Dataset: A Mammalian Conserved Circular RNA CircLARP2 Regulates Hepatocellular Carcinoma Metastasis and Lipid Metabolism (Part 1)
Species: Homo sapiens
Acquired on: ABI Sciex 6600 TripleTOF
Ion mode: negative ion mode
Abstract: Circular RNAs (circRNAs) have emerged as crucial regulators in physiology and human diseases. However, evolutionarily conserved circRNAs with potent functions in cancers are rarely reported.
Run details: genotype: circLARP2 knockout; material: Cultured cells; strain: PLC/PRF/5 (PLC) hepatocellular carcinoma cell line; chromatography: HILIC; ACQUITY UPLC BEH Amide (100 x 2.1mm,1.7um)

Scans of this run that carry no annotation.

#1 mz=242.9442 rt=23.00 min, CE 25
mz,intensity
146.9608,27
148.9561,2
174.9559,100
189.0077,1

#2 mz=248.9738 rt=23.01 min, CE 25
mz,intensity
78.9581,1
112.9849,85
136.9088,1
136.9319,2
152.9171,2
180.9102,53
180.9725,3
198.9236,4
216.0317,2
220.9085,2
248.9740,100

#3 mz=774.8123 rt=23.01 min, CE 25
mz,intensity
104.9539,13
112.9857,21
304.9148,85
339.8152,14
434.8743,100
502.8680,15
512.7416,14

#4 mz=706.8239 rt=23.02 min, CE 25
mz,intensity
112.9855,24
174.9559,28
193.0474,9
256.0799,9
304.9152,100
334.6773,8
434.8755,83
502.8687,14
504.3083,8
545.7258,11

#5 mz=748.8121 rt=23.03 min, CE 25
mz,intensity
112.9851,45
174.9558,19
181.1781,18
196.8547,15
213.7580,71
278.9146,19
408.8747,100
444.3500,17
476.8618,56
742.5403,19

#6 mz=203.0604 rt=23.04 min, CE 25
mz,intensity
113.0598,1
114.9380,6
115.9208,2
118.9656,10
143.8643,1
146.9606,2
156.9552,1
156.9993,3
158.9973,4
161.0129,100
175.0656,1
180.1219,1
201.0445,3
203.0603,24

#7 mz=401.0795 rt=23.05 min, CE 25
mz,intensity
96.9765,22
112.9850,98
174.9552,32
201.0620,27
248.9033,46
264.8760,39
264.9370,44
307.0234,23
313.1016,34
331.1108,100
333.0064,34
357.0911,62

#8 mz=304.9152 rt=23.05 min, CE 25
mz,intensity
146.9608,16
174.9559,100
276.9196,1
304.9149,4

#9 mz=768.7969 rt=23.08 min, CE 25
mz,intensity
90.0885,25
112.9852,58
142.0116,26
174.9566,56
261.2908,29
304.9158,100
427.4520,36
434.8746,88
454.4075,33
513.7917,31
522.0508,32
564.8319,53

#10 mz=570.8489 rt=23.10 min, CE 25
mz,intensity
93.1297,3
107.9590,3
112.9854,5
174.9560,34
214.2306,7
214.2505,5
278.9147,4
288.9356,3
304.9147,100
366.8963,4
434.8743,35

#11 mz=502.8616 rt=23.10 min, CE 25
mz,intensity
136.0396,3
160.7959,3
174.9559,42
214.2664,8
301.9105,4
304.9149,100
366.9015,3
434.8748,15
477.3258,3

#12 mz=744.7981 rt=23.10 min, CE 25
mz,intensity
112.9851,81
213.7928,100
319.9064,29
404.8645,42
472.8560,56

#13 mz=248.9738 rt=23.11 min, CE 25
mz,intensity
112.9849,83
136.9093,1
136.9318,2
152.9171,2
164.9277,1
180.9100,48
180.9732,2
198.9239,3
214.1783,2
220.9080,1
248.9739,100

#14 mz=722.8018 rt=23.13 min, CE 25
mz,intensity
112.9848,65
129.9750,20
174.9565,43
304.9145,100
382.8762,36
434.8750,43
450.8581,40
526.8625,27
601.3214,20

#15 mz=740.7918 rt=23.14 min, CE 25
mz,intensity
77.9908,31
112.9849,100
174.9565,38
313.7700,38
400.8471,51
451.1225,41
517.2932,36
536.8397,38

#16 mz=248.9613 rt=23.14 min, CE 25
mz,intensity
112.9849,100
136.9095,2
136.9318,2
152.9167,2
154.9729,1
180.9100,55
180.9732,2
198.9224,5
217.9521,1
220.9072,2

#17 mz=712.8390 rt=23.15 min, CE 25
mz,intensity
84.0685,6
102.9560,8
110.9947,5
112.9846,13
174.9557,16
215.1404,9
304.9149,100
372.9049,18
440.8297,19
440.8923,9
518.0277,7

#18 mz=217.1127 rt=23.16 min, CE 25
mz,intensity
87.0078,7
96.9591,24
120.9534,8
120.9621,7
127.8697,18
133.0177,18
146.9607,33
148.9476,16
148.9569,18
148.9787,5
154.8978,8
159.8597,29
170.1035,6
170.8837,18
173.0496,8
175.0651,100
217.1124,21

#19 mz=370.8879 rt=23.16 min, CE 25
mz,intensity
145.0408,17
166.9238,100
174.9562,63
234.9121,31
240.8913,16
269.8806,15
302.8414,21
348.1365,15

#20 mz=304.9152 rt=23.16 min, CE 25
mz,intensity
146.9608,17
174.9559,100
276.9201,1
304.9150,4

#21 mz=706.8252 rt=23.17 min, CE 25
mz,intensity
78.0559,7
107.1223,7
112.9850,18
174.9551,21
214.7971,20
288.9355,10
304.9152,100
334.8088,7
434.8757,83
516.9405,7

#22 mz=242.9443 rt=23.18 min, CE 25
mz,intensity
146.9608,26
148.9560,2
174.9559,100
189.0077,1

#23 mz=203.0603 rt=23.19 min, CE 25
mz,intensity
114.9377,5
116.9279,1
118.9655,10
146.9607,2
156.9991,4
158.9974,4
161.0129,100
175.0656,2
184.9512,1
201.0447,2
203.0602,22

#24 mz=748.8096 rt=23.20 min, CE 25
mz,intensity
112.9849,50
174.9564,29
204.7692,17
278.9168,20
408.8723,100
476.8622,52

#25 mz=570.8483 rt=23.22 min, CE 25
mz,intensity
174.9563,27
216.0274,6
245.2906,3
288.9387,4
298.8863,3
304.9150,100
304.9545,6
434.8743,33

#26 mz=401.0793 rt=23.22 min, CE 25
mz,intensity
75.0444,23
112.9847,81
174.9558,32
180.9733,24
248.9045,28
258.2531,24
264.8753,37
264.9390,62
313.1015,37
331.1093,100
357.0901,80

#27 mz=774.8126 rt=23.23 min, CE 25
mz,intensity
112.9852,45
129.9757,21
133.9781,15
174.9558,25
304.9165,93
434.8722,100
502.8632,21

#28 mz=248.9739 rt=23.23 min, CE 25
mz,intensity
112.9849,88
136.9097,1
136.9317,1
152.9176,1
180.9099,44
180.9736,2
198.9209,5
213.8094,3
220.9104,1
234.1389,1
244.8657,1
248.9740,100

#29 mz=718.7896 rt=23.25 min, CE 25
mz,intensity
87.8999,24
112.9849,100
148.8308,27
174.9558,53
242.9444,81
304.9159,34
333.2159,26
378.8622,43
446.8518,63
514.8351,45

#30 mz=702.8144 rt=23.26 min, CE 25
mz,intensity
105.0329,34
112.9849,73
174.9552,54
239.9926,30
278.9157,47
294.8860,73
304.9164,100
414.8838,37

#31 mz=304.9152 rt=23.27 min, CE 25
mz,intensity
146.9608,17
174.9559,100
248.9241,1
276.9204,1
304.9151,3

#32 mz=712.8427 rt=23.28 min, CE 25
mz,intensity
112.9849,17
174.9562,24
217.0192,8
268.8547,7
294.8915,7
304.9154,100
315.8134,7
372.9048,21
440.8301,11
508.8193,15
579.9931,7

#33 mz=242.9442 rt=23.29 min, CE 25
mz,intensity
146.9608,26
148.9565,1
174.9559,100

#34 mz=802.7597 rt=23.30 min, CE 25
mz,intensity
112.9851,69
174.8866,49
174.9569,51
215.1455,100
470.4730,46
512.4277,46
583.1585,39
741.2607,43

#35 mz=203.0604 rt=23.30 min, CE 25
mz,intensity
114.9379,6
118.9656,7
146.9605,2
156.9989,4
158.9976,4
161.0129,100
163.8220,1
175.0657,2
184.9504,1
201.0448,3
203.0603,24

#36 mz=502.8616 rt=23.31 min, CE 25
mz,intensity
174.9561,51
304.9151,100
364.7440,4
366.8965,4
376.4659,3
411.9468,4
434.8736,11

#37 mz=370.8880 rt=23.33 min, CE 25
mz,intensity
147.0809,14
166.9245,100
174.9558,75
214.0612,36
234.9134,25
242.9154,15
258.8957,13
302.8403,12
302.9364,20
331.2912,13
354.0124,15

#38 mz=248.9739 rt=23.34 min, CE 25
mz,intensity
112.9849,83
136.9091,2
136.9314,1
152.9174,1
180.9127,38
180.9731,2
198.9237,3
213.9461,2
220.9101,1
248.9740,100

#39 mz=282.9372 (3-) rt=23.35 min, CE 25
mz,intensity
92.7143,12
100.2031,11
124.0570,10
146.9610,100
152.9509,13
152.9783,24
175.0232,11
214.7303,23
214.7504,16
214.9490,39
781.8231,12

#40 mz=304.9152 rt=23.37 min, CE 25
mz,intensity
146.9608,17
174.9559,100
248.9250,1
276.9194,1
304.9146,4
